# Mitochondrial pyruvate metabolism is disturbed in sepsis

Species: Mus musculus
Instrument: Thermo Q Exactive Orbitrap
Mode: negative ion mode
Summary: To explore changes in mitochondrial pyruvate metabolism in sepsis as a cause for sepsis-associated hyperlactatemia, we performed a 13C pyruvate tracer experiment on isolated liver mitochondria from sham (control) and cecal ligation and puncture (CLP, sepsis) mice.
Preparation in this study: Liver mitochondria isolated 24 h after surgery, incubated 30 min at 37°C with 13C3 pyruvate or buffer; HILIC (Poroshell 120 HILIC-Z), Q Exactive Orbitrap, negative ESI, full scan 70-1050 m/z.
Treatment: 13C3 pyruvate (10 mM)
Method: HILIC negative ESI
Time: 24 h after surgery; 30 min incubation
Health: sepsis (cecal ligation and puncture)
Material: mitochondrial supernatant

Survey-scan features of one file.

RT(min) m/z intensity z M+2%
11.69 114.020 7.6e5 - -
11.69 111.045 4.9e5 - -
11.70 166.087 3.3e6 - -
11.74 167.091 3.1e5 - -
11.75 126.056 5.1e5 - -
11.75 147.030 4.9e5 - -
11.76 155.035 8.3e5 - -
11.78 184.061 3.9e6 1 -
11.86 100.934 8.2e6 - -
11.90 211.022 7.1e5 - -
11.90 216.160 3.4e5 - -
11.91 186.002 3.9e5 - -
11.92 183.027 5.1e6 - -
11.92 200.165 2.5e6 - -
11.92 185.045 9.8e5 - -
11.92 153.056 9.1e5 - -
11.92 123.045 6.6e5 - -
11.92 224.092 4.2e5 - -
11.92 189.040 3.2e5 - -
11.92 233.102 6.1e5 - -
11.92 432.241 3.8e5 - -
11.94 184.031 3.4e5 - -
11.95 197.012 3.9e5 - -
11.95 200.056 3.8e5 - -
11.96 100.934 8.0e6 - -
11.96 116.035 1.0e6 - -
12.01 139.004 3.2e5 - -
12.03 240.124 5.8e5 - -
12.03 214.071 3.8e5 - -
12.06 353.160 8.8e5 - -
12.08 147.030 5.1e5 - -
12.10 214.071 4.2e5 - -
12.12 100.934 8.2e6 - -
12.14 147.066 2.3e6 - -
12.17 153.056 7.9e5 - -
12.18 87.044 4.5e5 - -
12.18 141.019 3.9e5 - -
12.19 109.066 4.3e5 - -
12.22 218.103 3.9e6 1 -
12.22 203.075 2.4e6 - -
12.22 214.072 4.3e5 - -
12.22 158.893 3.7e5 - -
12.23 100.934 9.0e6 - -
12.23 234.098 2.4e6 1 7
12.23 220.082 1.1e6 - -
12.23 227.041 6.7e5 - -
12.24 350.162 3.7e5 - -
12.27 352.156 6.7e6 - -
12.27 187.061 3.5e6 1 -
12.30 225.038 9.2e5 - -
12.32 265.030 4.5e5 - -
12.32 171.030 4.1e5 - -
12.37 344.169 3.1e5 - -
12.38 132.923 3.3e6 - -
12.38 99.045 1.1e6 - -
12.38 139.040 3.7e5 - -
12.39 218.139 7.8e6 - -
12.44 103.029 4.2e5 - -
12.46 139.040 3.0e5 - -
12.48 204.124 3.0e5 - -
12.50 346.054 3.1e5 - -
12.51 389.243 3.9e5 - -
12.53 219.143 9.2e5 - -
12.54 147.030 5.5e5 - -
12.55 154.015 2.5e6 - -
12.56 230.103 5.5e5 - -
12.56 211.058 3.6e5 - -
12.61 139.040 3.9e5 - -
12.61 140.072 3.4e5 - -
12.62 113.024 4.2e6 1 -
12.62 114.092 2.2e6 - -
12.62 189.077 1.7e6 - -
12.62 280.158 3.0e5 - -
12.66 212.056 5.9e5 - -
12.69 139.040 4.2e5 - -
12.70 167.020 3.2e5 - -
12.70 147.030 6.0e5 - -
12.70 194.118 3.2e5 - -
12.71 87.009 9.7e6 - -
12.71 198.077 1.0e6 - -
12.71 228.087 5.1e5 - -
12.71 112.040 5.0e5 - -
12.71 171.030 4.0e5 - -
12.71 226.072 3.5e5 - -
12.74 210.077 5.9e5 - -
12.74 316.138 5.6e5 - -
12.77 139.040 3.7e5 - -
12.80 117.019 4.1e6 - -
12.84 87.046 1.3e6 1 -
12.84 246.170 4.8e5 - -
12.85 141.056 2.8e6 - -
12.85 144.067 2.5e6 - -
12.85 115.004 1.3e6 - -
12.85 157.051 9.5e5 - -
12.85 158.893 3.2e5 - -
12.87 141.019 4.7e5 - -
12.87 244.082 3.3e5 - -
12.89 129.056 5.9e6 1 -
12.89 135.045 5.7e5 - -
12.93 302.159 1.0e6 - -
12.96 147.030 8.3e5 - -
12.97 169.048 3.7e6 1 -
12.97 158.082 3.4e6 - -
12.97 169.017 1.5e6 - -
12.97 230.176 9.2e5 1 -
12.97 152.072 5.1e5 - -
12.98 242.139 3.0e6 1 -
12.98 186.077 1.7e6 1 -
12.98 139.040 4.7e5 - -
13.01 88.048 7.6e6 1 -
13.01 238.108 1.1e6 - -
13.01 147.030 7.8e5 - -
13.01 173.101 4.8e5 - -
13.02 183.033 4.8e5 - -
13.07 147.030 8.3e5 - -
13.07 288.108 3.0e5 - -
13.09 83.050 3.6e5 - -
13.11 171.030 4.0e5 - -
13.12 259.165 3.2e5 - -
13.17 169.051 1.9e6 - -
13.17 125.061 1.4e6 - -
13.18 127.040 3.7e6 1 -
13.24 155.002 9.1e6 - -
13.24 182.046 4.2e5 - -
13.27 240.124 8.0e5 - -
13.27 139.040 4.0e5 - -
13.28 171.066 2.7e6 1 -
13.29 147.030 1.5e6 - -
13.31 240.124 7.5e5 - -
13.33 380.137 3.3e5 - -
13.34 147.030 1.8e6 - -
13.35 173.957 5.7e5 - -
13.36 379.134 2.2e6 - -
13.37 103.004 3.3e6 - -
13.37 126.020 1.1e6 - -
13.38 133.014 4.1e6 - -
13.38 401.117 4.2e5 - -
13.40 87.044 3.1e6 - -
13.40 150.056 1.3e6 - -
13.41 232.978 8.2e5 - -
13.42 226.108 1.3e6 - -
13.43 186.973 1.3e6 - -
13.43 258.206 4.2e5 - -
13.44 194.988 3.1e5 - -
13.45 75.009 2.8e6 - -
13.45 139.040 3.8e5 - -
13.46 212.910 7.8e5 - -
13.47 133.014 6.0e6 - -
13.47 171.030 3.1e5 - -
13.51 147.030 3.5e6 - -
13.51 240.124 8.1e5 - -
13.52 87.046 6.1e5 - -
13.54 139.040 3.5e5 - -
13.55 155.002 8.3e6 - -
13.55 172.958 5.6e6 - -
13.55 174.955 3.6e5 - -
13.57 133.014 9.8e6 - -
13.57 274.165 1.1e6 - -
13.57 240.087 4.4e5 - -
13.58 254.960 3.7e5 - -
13.59 251.055 6.5e5 - -
13.61 133.014 1.1e7 - -
13.63 87.009 7.4e6 - -
13.63 147.030 6.0e6 - -
13.64 182.082 1.1e6 - -
13.64 118.023 8.7e5 - -
13.64 199.022 3.5e5 - -
13.65 171.030 3.1e5 - -
13.69 143.071 4.8e6 - -
13.69 228.196 6.7e5 - -
13.73 154.947 1.1e6 - -
13.73 225.074 3.0e5 - -
13.76 271.202 4.9e5 - -
13.76 206.118 4.6e5 - -
13.77 191.092 1.4e6 - -
13.77 166.051 5.9e5 - -
13.78 172.134 3.5e5 - -
13.79 108.996 1.6e6 - -
13.79 240.124 7.4e5 - -
13.79 210.113 7.3e5 - -
13.79 139.040 3.2e5 - -
13.83 144.075 3.7e5 - -
13.84 183.066 3.2e5 - -
13.85 161.082 1.6e6 - -
13.85 214.108 8.5e5 - -
13.85 179.035 5.0e5 - -
13.85 139.040 3.5e5 - -
13.86 270.097 5.1e5 - -
13.86 272.149 3.1e5 - -
13.91 129.019 6.2e6 - -
13.91 164.072 4.0e5 - -
13.91 199.007 3.5e5 - -
13.93 85.066 4.5e5 - -
13.96 256.118 9.7e5 - -
13.96 252.123 8.7e5 1 -
13.98 312.144 4.0e5 - -
13.98 279.045 3.4e5 - -
13.98 211.028 3.2e5 - -
14.00 223.085 4.0e5 - -
14.00 342.246 3.1e5 - -
